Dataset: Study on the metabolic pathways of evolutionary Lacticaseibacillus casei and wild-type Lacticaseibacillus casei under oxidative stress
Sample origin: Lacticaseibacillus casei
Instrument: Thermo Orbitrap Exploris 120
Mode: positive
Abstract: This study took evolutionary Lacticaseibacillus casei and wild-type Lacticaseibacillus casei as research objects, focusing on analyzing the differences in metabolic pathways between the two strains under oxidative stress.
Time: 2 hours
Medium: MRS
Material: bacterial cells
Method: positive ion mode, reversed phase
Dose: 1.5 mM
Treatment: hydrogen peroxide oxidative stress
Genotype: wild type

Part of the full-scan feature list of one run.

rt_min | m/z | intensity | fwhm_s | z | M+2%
6.32 | 852.502 | 1.9e6 | 11 | - | -
6.32 | 764.486 | 1.9e6 | 12 | 2 | -
6.33 | 803.524 | 1.2e7 | 13 | 2 | -
6.33 | 828.516 | 8.0e6 | 14 | - | -
6.33 | 807.507 | 2.1e6 | 10 | 1 | -
6.33 | 898.584 | 1.9e6 | 13 | 1 | -
6.33 | 782.012 | 1.3e7 | 11 | 2 | -
6.33 | 759.497 | 1.3e7 | 13 | 2 | -
6.33 | 826.039 | 1.2e7 | 12 | - | -
6.33 | 806.001 | 9.2e6 | 12 | 1 | 9
6.33 | 761.975 | 9.2e6 | 13 | - | -
6.33 | 783.988 | 9.1e6 | 13 | 2 | -
6.33 | 849.057 | 2.5e6 | 9 | - | -
6.33 | 795.011 | 2.4e6 | 12 | - | -
6.33 | 786.460 | 2.0e6 | 8 | - | -
6.34 | 772.998 | 2.6e6 | 11 | 2 | -
6.34 | 808.475 | 2.0e6 | 11 | 2 | -
6.34 | 720.460 | 2.0e6 | 10 | - | -
6.35 | 830.489 | 2.4e6 | 10 | - | -
6.35 | 299.258 | 5.9e6 | 3 | 1 | -
6.35 | 760.502 | 5.7e6 | 12 | 1 | -
6.35 | 762.979 | 3.7e6 | 14 | - | -
6.35 | 281.247 | 2.7e6 | 2 | - | -
6.35 | 698.445 | 2.2e6 | 11 | - | -
6.35 | 853.003 | 1.9e6 | 9 | - | -
6.36 | 781.510 | 1.4e7 | 12 | - | -
6.36 | 750.985 | 2.6e6 | 11 | 2 | -
6.36 | 785.494 | 1.9e6 | 14 | - | -
6.36 | 857.035 | 2.6e6 | 12 | - | -
6.37 | 706.958 | 1.9e6 | 9 | 2 | -
6.37 | 284.295 | 9.8e6 | 4 | 1 | -
6.37 | 728.971 | 2.3e6 | 11 | 1 | -
6.37 | 742.475 | 2.0e6 | 13 | - | -
6.38 | 739.962 | 7.8e6 | 13 | 2 | -
6.38 | 854.558 | 3.6e6 | 12 | - | -
6.38 | 762.477 | 6.9e6 | 13 | - | -
6.38 | 718.450 | 5.0e6 | 12 | - | -
6.38 | 673.923 | 3.0e6 | 13 | - | -
6.39 | 696.438 | 3.4e6 | 13 | - | -
6.40 | 761.005 | 2.3e6 | 10 | - | -
6.40 | 877.073 | 2.7e6 | 12 | 2 | -
6.40 | 729.473 | 1.9e6 | 12 | - | -
6.41 | 693.458 | 6.1e6 | 13 | 2 | -
6.41 | 695.936 | 4.7e6 | 12 | - | -
6.41 | 671.947 | 3.3e6 | 11 | - | -
6.41 | 857.536 | 2.4e6 | 13 | - | -
6.41 | 336.326 | 1.0e7 | 3 | 1 | -
6.41 | 737.484 | 9.9e6 | 14 | 2 | -
6.41 | 715.471 | 8.9e6 | 13 | 2 | -
6.41 | 717.949 | 5.8e6 | 13 | 1 | -
6.41 | 810.531 | 4.9e6 | 12 | - | -
6.41 | 855.059 | 3.4e6 | 12 | 2 | -
6.41 | 813.510 | 2.7e6 | 14 | - | -
6.41 | 732.549 | 2.0e6 | 2 | 1 | -
6.42 | 832.545 | 4.4e6 | 12 | 2 | -
6.42 | 876.571 | 2.8e6 | 14 | - | -
6.42 | 649.430 | 2.6e6 | 7 | - | -
6.42 | 263.237 | 2.5e6 | 2 | - | -
6.43 | 671.445 | 4.5e6 | 11 | - | -
6.43 | 688.522 | 2.3e6 | 3 | 1 | -
6.43 | 651.910 | 1.9e6 | 11 | - | -
6.45 | 644.495 | 4.0e6 | 3 | 1 | -
6.45 | 214.216 | 1.9e6 | 2 | - | -
6.45 | 790.996 | 3.8e6 | 12 | 2 | -
6.45 | 813.009 | 3.3e6 | 12 | 1 | -
6.45 | 811.535 | 2.1e6 | 13 | - | -
6.46 | 766.505 | 5.1e6 | 13 | 2 | -
6.46 | 811.033 | 4.5e6 | 13 | - | -
6.46 | 457.287 | 3.9e6 | 4 | 1 | -
6.46 | 768.983 | 3.7e6 | 13 | - | -
6.46 | 722.981 | 3.0e6 | 12 | - | -
6.46 | 789.522 | 2.8e6 | 11 | - | -
6.46 | 502.344 | 2.2e6 | 4 | 1 | -
6.46 | 696.940 | 1.9e6 | 10 | 2 | -
6.46 | 879.550 | 1.9e6 | 13 | 2 | -
6.46 | 600.468 | 7.2e6 | 2 | 1 | -
6.46 | 724.957 | 2.9e6 | 12 | 2 | -
6.46 | 605.425 | 2.3e6 | 3 | 1 | -
6.46 | 674.424 | 2.2e6 | 12 | - | -
6.47 | 746.970 | 3.4e6 | 11 | - | -
6.47 | 788.518 | 5.3e6 | 12 | 2 | -
6.47 | 744.492 | 4.7e6 | 11 | - | -
6.47 | 835.022 | 3.1e6 | 11 | 2 | -
6.48 | 556.442 | 7.5e6 | 2 | 1 | -
6.49 | 561.398 | 3.0e6 | 3 | 1 | -
6.49 | 700.466 | 2.9e6 | 13 | - | -
6.50 | 744.994 | 3.4e6 | 14 | 2 | -
6.50 | 512.416 | 8.5e6 | 3 | 1 | 6
6.50 | 517.371 | 3.9e6 | 3 | 1 | -
6.50 | 769.484 | 3.1e6 | 12 | - | -
6.50 | 767.509 | 2.0e6 | 13 | - | -
6.51 | 299.258 | 1.1e7 | 6 | 1 | -
6.51 | 468.389 | 8.4e6 | 2 | 1 | -
6.51 | 722.479 | 4.5e6 | 13 | - | -
6.51 | 678.452 | 2.9e6 | 12 | - | -
6.51 | 342.228 | 2.4e6 | 2 | - | -
6.52 | 473.345 | 4.4e6 | 3 | 1 | -
6.52 | 702.944 | 2.4e6 | 12 | - | -
6.52 | 429.319 | 4.8e6 | 3 | 1 | -
6.52 | 452.395 | 1.9e6 | 2 | - | -
